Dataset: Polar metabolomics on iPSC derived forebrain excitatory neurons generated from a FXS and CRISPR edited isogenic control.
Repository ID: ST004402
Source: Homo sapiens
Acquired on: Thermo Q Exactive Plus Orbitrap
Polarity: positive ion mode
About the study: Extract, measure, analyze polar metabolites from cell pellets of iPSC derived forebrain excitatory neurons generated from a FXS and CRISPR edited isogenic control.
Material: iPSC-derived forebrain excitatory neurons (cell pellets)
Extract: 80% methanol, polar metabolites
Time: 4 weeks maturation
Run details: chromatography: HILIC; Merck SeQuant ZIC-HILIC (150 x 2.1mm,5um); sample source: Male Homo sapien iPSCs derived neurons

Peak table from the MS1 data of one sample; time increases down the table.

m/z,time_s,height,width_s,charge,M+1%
183.138,129,1.7e5,18,-,-
257.138,129,1.3e5,11,-,-
225.112,129,1.2e5,23,-,-
813.683,131,4.1e5,14,-,-
961.261,131,3.5e5,14,1,61
144.102,131,3.4e5,16,-,-
235.154,131,3.2e5,11,-,-
139.075,131,2.7e5,20,-,-
251.128,131,2.6e5,24,-,-
549.543,131,2.2e5,27,-,-
361.274,131,2.2e5,10,-,-
279.093,131,2.0e5,14,-,-
572.371,131,1.8e5,10,-,-
71.049,131,1.8e5,10,-,-
185.117,131,1.6e5,10,-,-
334.222,131,1.3e5,11,-,-
290.166,132,5.0e5,16,-,-
480.308,132,4.8e5,11,-,-
218.154,132,3.0e5,9,-,-
100.076,132,2.9e5,23,-,-
188.128,132,2.8e5,10,-,-
85.065,132,1.9e5,20,-,-
251.185,132,1.8e5,7,-,-
262.165,132,1.8e5,10,-,-
454.293,133,4.1e5,11,-,-
408.187,133,3.1e5,9,-,-
229.143,133,1.6e5,14,-,-
219.101,133,1.3e5,14,-,-
149.023,135,5.0e5,17,-,-
161.096,135,5.0e5,10,-,-
546.355,135,1.7e5,10,-,-
452.277,135,1.7e5,6,-,-
814.686,135,1.7e5,16,-,-
716.434,135,1.7e5,11,2,73
192.102,135,1.7e5,9,-,-
81.394,135,1.6e5,11,-,-
217.122,135,1.6e5,17,-,-
278.160,135,1.5e5,6,-,-
782.473,135,1.2e5,9,-,-
370.355,135,1.1e5,13,-,-
175.112,135,1.0e5,10,-,-
213.160,135,7.8e4,163,-,-
494.324,136,4.8e5,10,-,-
169.086,136,4.0e5,16,-,-
179.107,136,3.9e5,13,-,-
119.086,136,2.9e5,9,-,-
234.149,136,2.7e5,7,-,-
159.117,136,2.6e5,21,-,-
290.159,136,2.6e5,6,-,-
223.133,136,1.9e5,14,-,-
365.207,136,1.5e5,36,-,-
197.117,136,1.5e5,14,-,-
163.075,136,1.4e5,20,-,-
340.175,136,1.4e5,7,-,-
257.222,136,1.3e5,6,-,-
205.122,136,1.1e5,10,-,-
760.460,136,1.0e5,6,-,-
220.133,138,3.2e5,14,-,-
204.138,138,2.7e5,9,-,-
183.102,138,2.4e5,30,-,-
71.074,138,1.8e5,66,-,-
313.176,138,1.7e5,23,-,-
672.409,138,1.7e5,11,-,-
352.233,138,1.6e5,7,-,-
131.070,138,1.6e5,24,-,-
628.382,138,1.5e5,9,-,-
564.359,138,1.4e5,10,-,-
306.191,138,1.4e5,9,-,-
360.201,138,1.2e5,7,-,-
145.101,138,1.2e5,13,-,-
518.493,138,1.1e5,22,-,-
364.233,138,8.9e4,7,-,-
213.148,138,8.8e4,13,-,-
307.134,138,8.2e4,10,-,-
306.139,139,2.0e5,13,-,-
650.395,139,1.9e5,13,2,71
694.923,139,1.5e5,9,-,-
200.184,139,1.2e5,139,-,-
236.128,139,9.9e4,29,-,-
476.306,141,4.0e5,9,-,-
121.086,141,1.7e5,10,-,-
289.248,141,1.1e5,6,-,-
748.583,141,9.3e4,13,-,-
150.091,141,7.6e4,39,-,-
174.112,142,4.9e5,9,-,-
254.196,142,4.6e5,9,-,-
180.175,142,3.2e5,7,-,-
198.185,142,3.0e5,9,-,-
208.170,142,2.2e5,7,-,-
266.173,142,1.8e5,7,-,-
291.120,142,1.7e5,9,-,-
468.308,142,1.4e5,10,-,-
172.133,142,1.2e5,98,-,-
170.096,142,9.7e4,152,-,-
256.154,142,8.3e4,9,-,-
182.058,144,4.1e5,7,-,-
216.196,144,3.9e5,13,-,-
206.058,144,2.2e5,9,-,-
190.032,144,2.0e5,7,-,-
163.148,144,1.4e5,30,-,-
108.081,144,1.2e5,17,-,-
190.159,144,1.1e5,29,-,-
185.117,144,8.6e4,6,-,-
202.216,144,8.5e4,7,-,-
255.122,144,8.2e4,12,-,-
434.181,145,2.3e5,9,-,-
243.122,145,7.8e4,10,-,-
181.086,145,7.0e4,14,-,-
371.227,145,6.6e4,6,-,-
149.096,146,4.8e5,10,-,-
182.139,146,2.4e5,7,-,-
327.201,146,2.0e5,9,-,-
611.189,146,1.5e5,9,-,-
215.128,146,6.9e4,10,-,-
232.154,146,6.1e4,9,-,-
214.180,146,6.0e4,9,-,-
212.164,148,4.7e5,7,-,-
266.161,148,3.6e5,9,-,-
219.057,148,2.9e5,6,-,-
230.175,148,1.7e5,7,-,-
142.086,148,1.6e5,33,-,-
257.149,148,1.1e5,14,-,-
254.138,148,8.6e4,10,-,-
171.138,148,6.5e4,7,-,-
300.202,149,5.0e5,7,-,-
158.118,149,2.8e5,9,-,-
558.248,149,2.8e5,6,-,-
221.170,149,2.2e5,10,-,-
305.157,149,1.9e5,9,-,-
201.112,149,1.7e5,6,-,-
218.139,149,1.4e5,7,-,-
196.097,149,1.2e5,9,-,-
104.103,149,1.0e5,9,-,-
212.128,149,1.0e5,29,-,-
199.097,149,9.8e4,12,-,-
234.133,149,9.5e4,6,-,-
214.144,149,8.2e4,17,-,-
240.159,149,7.4e4,6,-,-
184.133,149,6.3e4,59,-,-
137.059,149,6.2e4,77,-,-
242.139,149,5.3e4,16,-,-
286.165,149,5.2e4,7,-,-
144.138,149,4.8e4,9,-,-
220.097,151,4.9e5,9,-,-
87.100,151,4.8e5,75,-,-
189.094,151,4.4e5,7,-,-
198.149,151,3.9e5,9,-,-
261.131,151,3.3e5,7,-,-
280.154,151,3.1e5,6,-,-
256.175,151,1.9e5,6,-,-
285.133,151,1.9e5,12,-,-
526.222,151,1.8e5,6,-,-
118.032,151,1.4e5,6,-,-
657.235,151,1.4e5,7,-,-
246.124,151,1.4e5,6,-,-
228.123,151,1.3e5,16,-,-
137.046,151,1.2e5,7,-,-
129.055,151,1.2e5,19,-,-
222.112,151,1.2e5,12,-,-
194.081,151,1.1e5,6,-,-
106.065,151,9.3e4,64,-,-
274.092,151,9.3e4,6,-,-
240.123,151,8.1e4,14,-,-
216.159,151,7.8e4,6,-,-
152.107,151,7.5e4,26,-,-
154.123,151,6.4e4,62,-,-
105.104,151,5.5e4,116,-,-
307.115,152,5.0e5,13,-,-
488.154,152,2.7e5,7,-,-
165.076,152,2.5e5,12,-,-
211.180,152,1.3e5,36,-,-
323.089,152,1.0e5,6,-,-
258.170,152,6.4e4,12,-,-
301.128,152,5.9e4,9,-,-
330.191,154,2.3e5,16,-,-
323.110,154,1.3e5,14,-,-
119.086,154,1.0e5,38,-,-
185.201,154,9.9e4,29,-,-
140.107,154,7.4e4,27,-,-
230.139,154,7.3e4,22,-,-
223.118,154,5.6e4,13,-,-
229.155,155,4.8e4,12,-,-
272.185,157,1.3e5,19,-,-
212.149,157,6.9e4,10,-,-
158.154,158,2.8e5,129,-,-
212.087,158,7.0e4,22,-,-
105.074,158,4.0e4,7,-,-
222.116,159,1.5e5,36,-,-
360.362,159,1.4e5,25,-,-
267.145,159,1.2e5,25,-,-
155.118,159,1.1e5,25,-,-
212.084,159,7.1e4,45,-,-
430.389,159,4.5e4,9,-,-
160.133,159,4.0e4,14,-,-
156.981,159,3.9e4,20,-,-
132.089,159,3.6e4,12,-,-
96.081,161,7.6e4,27,-,-
328.284,161,6.9e4,22,-,-
228.159,161,6.9e4,30,-,-
200.145,161,5.4e4,10,-,-
160.076,162,2.1e5,13,-,-
198.053,162,1.7e5,10,-,-
222.052,162,1.1e5,12,-,-
633.171,162,9.0e4,48,-,-
400.080,162,8.9e4,38,-,-
222.149,162,6.4e4,29,-,-
227.175,162,4.5e4,9,-,-
139.075,162,4.0e4,9,-,-
197.128,162,3.9e4,19,-,-
192.138,164,2.4e5,45,-,-
843.159,164,8.9e4,45,-,-
218.108,164,4.9e4,10,-,-
290.138,164,4.7e4,14,-,-
821.177,165,6.5e4,43,-,-
280.121,165,5.4e4,26,-,-
250.093,165,4.6e4,25,-,-
170.165,167,1.0e5,33,-,-
164.107,167,5.8e4,12,-,-
168.066,167,5.4e4,22,-,-
121.076,167,5.2e4,13,-,-
113.091,167,4.8e4,26,-,-
185.081,167,4.5e4,13,-,-
214.108,167,4.2e4,12,-,-
186.112,168,3.8e5,55,-,-
81.070,168,3.4e4,23,-,-
138.091,170,1.4e5,20,-,-
200.201,170,7.1e4,17,-,-
133.101,170,4.6e4,58,-,-
110.060,171,9.8e4,165,-,-
204.124,171,4.1e4,12,-,-
189.113,171,4.0e4,9,-,-
165.139,171,4.0e4,7,-,-
133.076,172,6.5e4,43,-,-
242.284,172,5.4e4,25,-,-
130.098,172,4.0e4,26,-,-
173.078,174,2.0e5,17,-,-
168.123,174,1.3e5,16,-,-
205.108,174,5.3e4,20,-,-
75.056,174,5.0e4,22,-,-
298.274,174,4.2e4,19,-,-
157.989,174,4.1e4,13,-,-
333.334,175,2.0e5,29,-,-
360.128,175,1.2e5,25,-,-
112.112,175,7.9e4,61,-,-
208.097,175,6.6e4,48,-,-
330.060,175,6.3e4,51,-,-
254.175,175,4.2e4,13,-,-
181.097,175,4.1e4,16,-,-
105.074,175,3.7e4,16,-,-
92.058,175,3.4e4,25,-,-
444.065,177,1.3e5,49,-,-
104.104,177,8.6e4,20,-,-
206.093,177,4.4e4,23,-,-
107.071,177,4.3e4,16,-,-
167.154,180,6.8e4,106,-,-
142.098,180,5.3e4,32,-,-
96.064,180,4.2e4,19,-,-
132.081,180,4.1e4,16,-,-
118.091,181,7.1e4,20,-,-
156.138,181,4.9e4,67,-,-
83.086,181,3.8e4,19,-,-
225.111,183,2.4e5,13,-,-
171.186,183,1.5e5,30,-,-
96.045,183,1.0e5,84,-,-
132.121,183,6.2e4,69,-,-
172.170,183,5.0e4,22,-,-
223.119,183,4.2e4,7,-,-
102.055,183,3.6e4,10,-,-
171.145,183,3.2e4,13,-,-
126.078,184,1.6e5,17,-,-
298.097,184,1.5e5,17,-,-
187.116,184,3.7e4,20,-,-
304.300,187,4.1e5,29,1,23
234.149,187,5.8e4,101,-,-
400.123,187,5.3e4,9,-,-
132.089,187,4.9e4,65,-,-
238.144,187,4.7e4,20,-,-
204.124,187,4.6e4,9,-,-
267.195,187,4.1e4,19,-,-
169.142,188,3.3e4,14,-,-
178.109,190,1.0e5,51,-,-
104.037,190,4.6e4,23,-,-
165.139,190,3.6e4,9,-,-
799.195,190,3.5e4,7,-,-
208.154,191,1.3e5,27,-,-
118.090,191,7.0e4,45,-,-
195.113,191,3.7e4,12,-,-
245.149,193,3.6e4,20,-,-
284.197,194,7.1e4,40,-,-
278.248,194,3.8e4,33,-,-
206.025,196,4.1e5,45,-,-
186.222,196,8.9e4,20,-,-
198.088,196,8.8e4,93,-,-
84.045,196,7.0e4,41,-,-
146.060,196,6.4e4,17,-,-
488.154,196,4.5e4,20,-,-
280.121,196,4.4e4,7,-,-
355.063,197,3.9e5,16,1,25
182.048,197,1.2e5,22,-,-
114.128,197,1.1e5,74,-,-
124.053,197,8.8e4,12,-,-
196.119,197,7.7e4,29,-,-
128.107,197,7.2e4,33,-,-
119.061,197,5.9e4,29,-,-
133.097,197,5.1e4,20,-,-
201.160,197,4.7e4,25,-,-
269.211,197,4.4e4,13,-,-
232.108,197,4.0e4,17,-,-
144.138,197,3.9e4,20,-,-
208.181,197,3.9e4,10,-,-
187.098,197,3.7e4,16,-,-
215.158,197,3.6e4,27,-,-
111.067,197,3.4e4,7,-,-
235.119,197,3.4e4,9,-,-
264.196,197,3.3e4,29,-,-
210.197,198,1.3e5,77,-,-
178.114,198,1.2e5,43,-,-
220.108,198,1.1e5,25,-,-
104.111,198,8.6e4,41,-,-
428.275,198,7.9e4,48,-,-
203.082,198,6.6e4,42,-,-
416.373,198,5.8e4,52,-,-
262.144,198,5.2e4,10,-,-
368.425,198,5.2e4,98,-,-
257.149,198,4.5e4,29,-,-
196.097,198,4.4e4,10,-,-
202.144,198,3.9e4,17,-,-
192.088,198,3.5e4,14,-,-
123.060,200,8.1e4,7,-,-
123.051,200,6.5e4,10,-,-
132.081,200,4.7e4,22,-,-
200.165,200,4.0e4,26,-,-
250.107,201,2.2e5,33,-,-
399.027,201,5.5e4,20,-,-
121.076,201,5.4e4,111,-,-
212.164,201,4.8e4,19,-,-
97.040,203,9.3e4,19,-,-
176.118,203,7.4e4,23,-,-
227.103,203,4.2e4,22,-,-
72.081,204,4.6e5,66,-,-
268.129,204,7.4e4,29,-,-
250.093,204,7.0e4,48,-,-
132.056,204,6.2e4,132,-,-
98.097,204,4.1e4,28,-,-
153.091,204,3.9e4,13,-,-
704.577,204,3.8e4,7,-,-
166.086,206,3.1e5,43,-,-
178.115,206,1.6e5,46,-,-
222.149,206,1.4e5,32,-,-
178.098,206,9.0e4,70,-,-
172.170,206,5.2e4,25,-,-
236.128,206,4.1e4,32,-,-
212.087,206,3.5e4,17,-,-
193.095,206,3.3e4,14,-,-
187.144,206,2.8e4,16,-,-
172.097,207,2.7e5,32,1,11
159.076,207,1.4e5,16,-,-
177.139,207,7.0e4,59,-,-
124.112,207,6.6e4,36,-,-
135.081,207,5.2e4,107,-,-
193.122,207,4.7e4,29,-,-
170.118,209,2.0e5,32,-,-
341.127,209,1.0e5,30,-,-
156.981,209,5.2e4,97,-,-
245.150,209,4.1e4,10,-,-
120.066,209,3.5e4,20,-,-
263.096,210,5.9e4,20,-,-
92.058,210,4.7e4,25,-,-
102.055,210,4.2e4,32,-,-
388.342,211,4.1e4,16,-,-
208.181,211,3.6e4,20,-,-
123.048,211,3.5e4,9,-,-
188.093,213,9.9e4,52,-,-
261.110,213,6.2e4,29,-,-
187.097,213,4.8e4,19,-,-
180.077,213,3.8e4,15,-,-
550.628,213,3.7e4,39,-,-
141.051,213,3.7e4,9,-,-
205.086,213,3.3e4,13,-,-
178.131,214,1.6e5,59,-,-
184.097,214,6.8e4,39,-,-
183.113,214,3.8e4,71,-,-
196.108,214,3.7e4,12,-,-
170.092,216,7.7e4,61,-,-
197.103,216,7.7e4,19,-,-
253.128,216,4.4e4,29,-,-
208.170,216,4.2e4,17,-,-
183.078,216,3.4e4,16,-,-
130.123,217,4.9e5,195,-,-
129.066,217,3.8e5,17,-,-
127.123,217,2.2e5,84,-,-
179.120,217,1.1e5,56,-,-
118.082,217,9.2e4,45,-,-
123.092,217,9.1e4,136,-,-
126.055,217,8.0e4,106,-,-
149.071,217,6.2e4,23,-,-
200.128,217,5.1e4,52,-,-
103.095,217,4.9e4,122,-,-
127.056,217,4.5e4,19,-,-
663.453,217,4.3e4,26,-,-
